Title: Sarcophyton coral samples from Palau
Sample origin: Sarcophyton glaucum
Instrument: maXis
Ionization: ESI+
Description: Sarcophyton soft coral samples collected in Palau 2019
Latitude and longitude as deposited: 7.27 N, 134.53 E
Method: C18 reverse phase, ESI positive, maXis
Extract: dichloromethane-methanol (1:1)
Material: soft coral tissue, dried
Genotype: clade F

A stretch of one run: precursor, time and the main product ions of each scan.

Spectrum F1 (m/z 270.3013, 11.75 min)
(102.0958, 57) (133.0731, 20) (135.0560, 25) (170.1676, 22) (186.2000, 264)
(226.2357, 95) (227.2446, 28) (254.2316, 25) (268.2487, 41) (270.3018, 999)

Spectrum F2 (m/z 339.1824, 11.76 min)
(209.0642, 229) (219.0808, 152) (221.0982, 135) (223.0768, 161) (249.0994, 129)
(251.1063, 288) (296.3183, 338) (337.1526, 441) (337.1869, 180) (339.1836, 999)

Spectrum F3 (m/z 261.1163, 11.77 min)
(81.0367, 65) (91.0227, 105) (105.0381, 105) (119.0572, 98) (133.0739, 137)
(188.1247, 57) (189.0722, 114) (261.1155, 999)

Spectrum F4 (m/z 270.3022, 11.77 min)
(102.0959, 26) (128.1134, 23) (184.1866, 29) (186.2005, 199) (187.2036, 52)
(226.2359, 224) (227.2381, 70) (254.2328, 35) (268.2499, 29) (270.3014, 999)

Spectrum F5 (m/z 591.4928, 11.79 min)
(93.0354, 38) (95.0539, 48) (320.2284, 49) (335.2461, 480) (336.2508, 98)
(363.2804, 67) (588.5529, 109) (589.4381, 72) (589.5145, 40) (591.4919, 999)

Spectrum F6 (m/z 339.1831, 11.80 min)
(123.0128, 130) (167.0437, 135) (237.0943, 130) (249.0929, 181) (251.1423, 120)
(279.1079, 190) (279.1458, 199) (296.3210, 215) (337.1558, 260) (339.1840, 999)

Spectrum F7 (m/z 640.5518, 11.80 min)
(84.9941, 200) (177.1436, 104) (193.1389, 57) (195.1532, 76) (237.0936, 57)
(295.1796, 95) (297.1931, 206) (357.2166, 75) (638.5379, 507) (640.5515, 999)

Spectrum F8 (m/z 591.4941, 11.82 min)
(123.0139, 25) (307.1922, 26) (320.2337, 20) (335.2464, 465) (336.2481, 126)
(588.5493, 52) (589.4192, 40) (589.4681, 21) (589.5452, 31) (591.4938, 999)

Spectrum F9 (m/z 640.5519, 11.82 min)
(84.9941, 140) (99.0110, 47) (144.0760, 92) (177.1429, 70) (193.1395, 51)
(195.1539, 67) (295.1766, 117) (297.1949, 228) (638.5355, 544) (640.5506, 999)

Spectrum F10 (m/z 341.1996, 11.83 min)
(97.0324, 45) (101.0316, 41) (121.0736, 36) (181.0658, 47) (183.0411, 87)
(200.1799, 45) (209.0542, 60) (339.1829, 326) (339.3329, 40) (341.2011, 999)

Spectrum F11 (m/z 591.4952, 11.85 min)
(262.2395, 26) (335.2463, 553) (336.2492, 123) (337.1998, 25) (574.5551, 25)
(588.5522, 76) (589.3887, 33) (589.4268, 41) (589.5499, 41) (591.4946, 999)

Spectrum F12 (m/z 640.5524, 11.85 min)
(84.9941, 149) (95.0522, 50) (193.1389, 56) (195.1536, 54) (295.1805, 128)
(297.1943, 189) (298.2041, 47) (637.5344, 52) (638.5373, 429) (640.5529, 999)

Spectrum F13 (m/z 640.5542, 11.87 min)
(84.9949, 211) (95.0531, 53) (109.0694, 61) (177.1425, 46) (195.1559, 52)
(295.1805, 93) (297.1937, 186) (298.1989, 47) (638.5375, 429) (640.5532, 999)

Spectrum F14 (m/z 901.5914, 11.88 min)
(531.2340, 111) (563.2648, 206) (591.2604, 999) (592.2617, 431) (622.2772, 120)
(623.2870, 566) (624.2914, 255) (869.5605, 149) (870.5644, 114) (901.5917, 503)

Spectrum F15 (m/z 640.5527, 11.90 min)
(84.9951, 104) (109.0700, 52) (193.1396, 48) (195.1549, 81) (295.1774, 91)
(296.1820, 61) (297.1920, 207) (298.1973, 59) (638.5382, 362) (640.5529, 999)

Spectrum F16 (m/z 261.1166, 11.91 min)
(107.0581, 68) (109.0726, 103) (119.0566, 70) (121.0720, 57) (132.9640, 56)
(133.0406, 59) (163.0815, 55) (189.0679, 52) (261.1151, 999)

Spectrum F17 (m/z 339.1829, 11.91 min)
(95.0545, 150) (124.9907, 186) (183.0432, 199) (193.0627, 168) (197.0922, 138)
(279.1062, 179) (296.3204, 192) (337.1188, 186) (337.1597, 376) (339.1847, 999)

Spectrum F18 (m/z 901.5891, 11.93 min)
(531.2358, 123) (563.2645, 184) (591.2595, 999) (592.2618, 438) (622.2797, 150)
(623.2878, 500) (624.2921, 201) (869.5630, 155) (870.5601, 93) (901.5897, 397)

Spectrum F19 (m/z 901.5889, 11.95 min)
(531.2380, 110) (563.2642, 180) (591.2599, 999) (592.2631, 404) (622.2787, 111)
(623.2863, 499) (624.2897, 196) (869.5631, 133) (870.5679, 93) (901.5887, 422)

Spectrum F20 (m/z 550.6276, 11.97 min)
(195.0813, 21) (296.3180, 55) (298.3335, 37) (300.3127, 14) (534.5942, 17)
(547.3113, 18) (547.3801, 21) (547.4625, 16) (548.5179, 17) (550.6275, 999)

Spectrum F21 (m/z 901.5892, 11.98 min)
(531.2385, 122) (559.2341, 116) (563.2631, 196) (591.2593, 999) (592.2621, 412)
(622.2783, 176) (623.2869, 507) (624.2881, 233) (869.5617, 154) (901.5889, 425)

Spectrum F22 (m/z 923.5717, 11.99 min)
(537.2239, 534) (538.2283, 185) (613.2429, 263) (614.2402, 205) (625.2205, 144)
(645.2719, 999) (646.2722, 396) (647.2756, 90) (921.6938, 91) (923.5706, 993)

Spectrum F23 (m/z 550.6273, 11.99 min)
(163.0490, 17) (237.0925, 30) (291.1492, 14) (296.3217, 45) (298.3320, 21)
(300.3125, 12) (547.3909, 14) (547.4726, 13) (548.2456, 11) (550.6259, 999)

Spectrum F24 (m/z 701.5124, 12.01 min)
(181.0639, 37) (293.1228, 832) (294.1272, 99) (317.1621, 31) (321.1555, 51)
(336.3173, 61) (400.3162, 33) (699.5261, 58) (699.5891, 46) (701.5134, 999)

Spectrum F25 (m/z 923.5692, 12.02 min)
(537.2231, 454) (538.2268, 205) (613.2407, 309) (614.2446, 100) (625.2208, 274)
(626.2308, 111) (645.2683, 999) (646.2708, 496) (647.2709, 99) (923.5660, 776)

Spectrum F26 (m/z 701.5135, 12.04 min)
(293.1233, 999) (294.1262, 182) (295.1297, 33) (317.1607, 45) (321.1574, 60)
(336.3156, 25) (359.2872, 63) (400.3148, 23) (699.5270, 36) (701.5128, 989)

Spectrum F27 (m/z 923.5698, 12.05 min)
(537.2244, 528) (538.2272, 183) (613.2418, 373) (625.2190, 377) (626.2267, 152)
(627.2199, 153) (643.2316, 138) (645.2679, 999) (646.2732, 362) (923.5704, 875)

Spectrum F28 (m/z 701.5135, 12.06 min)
(293.1236, 999) (294.1267, 145) (317.1631, 27) (359.2868, 25) (699.5335, 30)
(701.5137, 815)

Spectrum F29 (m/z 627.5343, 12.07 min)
(84.9950, 34) (99.0132, 54) (311.2105, 26) (321.3171, 26) (356.3435, 44)
(370.2809, 21) (624.6171, 23) (625.3033, 37) (625.5744, 21) (627.5324, 999)

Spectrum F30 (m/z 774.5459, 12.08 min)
(120.9370, 234) (163.9847, 558) (184.0512, 260) (463.2184, 195) (633.5222, 334)
(731.5004, 899) (732.5051, 431) (771.6125, 206) (772.5737, 394) (774.5441, 999)

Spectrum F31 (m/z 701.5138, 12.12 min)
(293.1234, 999) (294.1261, 147) (295.1305, 21) (317.1609, 59) (359.2851, 50)
(699.5334, 54) (701.5145, 821)

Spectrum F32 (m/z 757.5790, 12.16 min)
(184.0526, 142) (349.1892, 832) (350.1939, 143) (362.2703, 161) (428.3670, 268)
(689.4977, 309) (690.5005, 145) (754.6221, 193) (755.6199, 186) (757.5786, 999)

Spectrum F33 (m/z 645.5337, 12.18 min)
(264.2542, 756) (265.2577, 157) (280.2501, 307) (500.4799, 118) (502.4956, 962)
(503.4981, 373) (518.4895, 161) (520.5059, 999) (521.5092, 373) (522.5141, 80)

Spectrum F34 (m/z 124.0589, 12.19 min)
(65.9967, 40) (79.0203, 83) (83.0261, 350) (106.0354, 136) (107.0327, 97)
(108.0294, 95) (109.0413, 38) (121.0581, 54) (122.0683, 264) (124.0593, 999)

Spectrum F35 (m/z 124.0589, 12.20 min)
(64.8899, 27) (65.9951, 37) (79.0201, 38) (83.0261, 393) (84.0204, 27)
(106.0351, 53) (107.0298, 170) (121.0591, 46) (122.0674, 173) (124.0588, 999)

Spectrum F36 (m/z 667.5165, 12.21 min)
(129.9753, 160) (147.9885, 999) (540.4726, 130) (542.4891, 712) (543.4942, 303)
(558.4845, 183) (560.5001, 778) (561.5047, 322) (665.5026, 169) (667.5165, 925)

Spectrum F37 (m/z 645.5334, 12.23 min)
(262.2390, 149) (264.2542, 693) (265.2572, 153) (280.2503, 311) (500.4788, 212)
(502.4947, 966) (503.4981, 341) (518.4898, 232) (520.5059, 999) (521.5093, 370)

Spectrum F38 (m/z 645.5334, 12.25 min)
(262.2388, 174) (264.2541, 791) (265.2570, 204) (280.2507, 418) (500.4798, 246)
(502.4953, 989) (503.4989, 410) (518.4910, 249) (520.5062, 999) (521.5084, 370)

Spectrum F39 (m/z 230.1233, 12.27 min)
(107.0298, 353) (118.9388, 322) (119.9440, 96) (120.9357, 74) (124.0591, 682)
(128.9356, 102) (148.0630, 334) (149.0570, 221) (189.0912, 138) (230.1232, 999)

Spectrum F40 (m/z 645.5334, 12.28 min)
(262.2388, 181) (264.2542, 848) (265.2562, 168) (280.2502, 417) (500.4798, 303)
(502.4953, 950) (503.4984, 371) (518.4911, 259) (520.5057, 999) (521.5098, 376)

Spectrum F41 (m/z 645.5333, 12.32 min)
(262.2393, 214) (264.2542, 853) (265.2557, 179) (280.2505, 432) (500.4812, 314)
(502.4952, 955) (503.4977, 491) (518.4901, 369) (520.5060, 999) (521.5079, 497)

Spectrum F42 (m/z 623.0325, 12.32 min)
(393.9636, 139) (413.9694, 88) (415.9646, 99) (455.9821, 105) (475.9898, 134)
(477.9849, 251) (540.0038, 709) (541.0089, 83) (558.0155, 260) (623.0320, 999)

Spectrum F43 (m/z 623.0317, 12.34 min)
(331.9456, 85) (393.9652, 131) (413.9702, 80) (415.9666, 82) (455.9817, 138)
(475.9901, 176) (477.9861, 264) (540.0033, 767) (558.0149, 245) (623.0323, 999)

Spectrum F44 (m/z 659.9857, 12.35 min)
(214.9003, 444) (232.9090, 195) (250.9250, 288) (327.2177, 152) (339.1826, 999)
(340.1880, 464) (341.1978, 707) (353.2055, 181) (355.1808, 212) (355.2151, 301)

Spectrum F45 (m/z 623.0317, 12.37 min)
(393.9620, 137) (413.9727, 96) (415.9662, 85) (455.9811, 119) (475.9920, 124)
(477.9855, 237) (540.0039, 741) (541.0043, 85) (558.0159, 246) (623.0311, 999)

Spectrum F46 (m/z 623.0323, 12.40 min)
(393.9634, 172) (413.9712, 112) (415.9663, 126) (455.9818, 157) (475.9891, 141)
(477.9851, 331) (540.0048, 804) (541.0087, 95) (558.0159, 281) (623.0318, 999)

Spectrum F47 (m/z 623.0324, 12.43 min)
(331.9429, 81) (393.9639, 143) (415.9660, 92) (455.9839, 119) (475.9903, 146)
(477.9853, 260) (540.0042, 710) (541.0089, 89) (558.0148, 219) (623.0317, 999)

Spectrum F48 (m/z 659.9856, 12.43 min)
(339.1823, 689) (340.1829, 216) (341.1999, 999) (342.2029, 212) (343.2182, 128)
(353.2011, 103) (354.1997, 76) (355.2143, 387) (356.2174, 109) (357.1895, 79)

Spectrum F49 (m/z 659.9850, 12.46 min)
(325.2014, 95) (339.1837, 748) (340.1854, 247) (341.1978, 999) (342.2008, 277)
(343.2137, 202) (353.2041, 162) (355.1802, 212) (355.2169, 299) (357.1944, 115)

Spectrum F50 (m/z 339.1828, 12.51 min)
(84.9260, 85) (116.9464, 294) (132.9416, 109) (160.9423, 78) (207.8796, 92)
(235.8785, 104) (253.8966, 87) (258.8370, 72) (277.8676, 71) (339.1837, 999)

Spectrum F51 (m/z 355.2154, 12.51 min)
(116.9442, 79) (132.9440, 52) (160.9415, 100) (178.9553, 56) (267.8610, 39)
(335.1632, 151) (337.1653, 58) (338.1690, 41) (353.1966, 292) (355.2147, 999)

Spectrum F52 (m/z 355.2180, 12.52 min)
(116.9472, 70) (132.9443, 45) (160.9410, 81) (178.9541, 47) (208.8672, 43)
(226.8784, 51) (335.1650, 134) (337.1705, 120) (353.2010, 172) (355.2185, 999)

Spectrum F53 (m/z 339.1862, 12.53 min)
(116.9478, 176) (117.9500, 68) (132.9451, 197) (133.0763, 77) (160.9424, 185)
(217.8669, 95) (235.8773, 119) (253.8907, 158) (337.1670, 106) (339.1850, 999)
